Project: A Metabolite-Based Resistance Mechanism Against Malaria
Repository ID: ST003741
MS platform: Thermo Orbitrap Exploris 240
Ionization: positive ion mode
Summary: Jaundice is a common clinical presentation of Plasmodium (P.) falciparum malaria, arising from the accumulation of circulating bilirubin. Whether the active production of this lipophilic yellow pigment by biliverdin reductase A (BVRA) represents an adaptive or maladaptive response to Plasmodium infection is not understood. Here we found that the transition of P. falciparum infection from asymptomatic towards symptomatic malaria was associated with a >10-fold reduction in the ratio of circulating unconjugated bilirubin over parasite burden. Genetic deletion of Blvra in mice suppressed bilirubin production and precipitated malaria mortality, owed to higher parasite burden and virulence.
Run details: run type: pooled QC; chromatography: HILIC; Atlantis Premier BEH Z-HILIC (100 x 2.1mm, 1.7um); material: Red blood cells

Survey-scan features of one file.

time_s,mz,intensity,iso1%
951,893.7049,1.6e5,-
951,651.1146,1.5e5,-
951,669.0780,1.5e5,-
951,840.7760,1.5e5,-
951,755.0476,1.5e5,-
951,759.1005,1.5e5,63
951,896.5244,1.4e5,-
951,842.9445,1.4e5,-
951,857.9696,1.3e5,-
951,892.8203,1.0e5,-
951,845.4962,9.8e4,-
952,843.4996,5.0e5,135
952,892.3520,2.0e5,-
952,892.4101,1.9e5,-
952,844.9428,1.6e5,-
952,891.3533,1.2e5,-
952,839.2775,1.1e5,117
952,848.1599,8.4e4,-
952,190.1256,8.4e4,-
952,115.0863,7.5e4,-
953,893.4705,3.4e5,-
953,759.1500,2.5e5,-
953,893.5295,2.4e5,51
953,840.2203,2.4e5,95
953,842.4991,1.8e5,101
953,799.7895,1.7e5,-
953,837.9974,1.5e5,-
953,799.9974,1.5e5,-
953,798.8421,1.4e5,-
953,800.4208,1.4e5,-
953,801.2090,1.3e5,-
953,802.1555,1.2e5,-
953,882.4085,1.1e5,-
953,845.7679,1.0e5,-
953,832.2003,9.2e4,-
953,128.0704,7.8e4,-
953,657.1223,7.5e4,-
953,795.0496,7.0e4,-
954,891.1182,4.0e5,-
954,892.9392,2.5e5,-
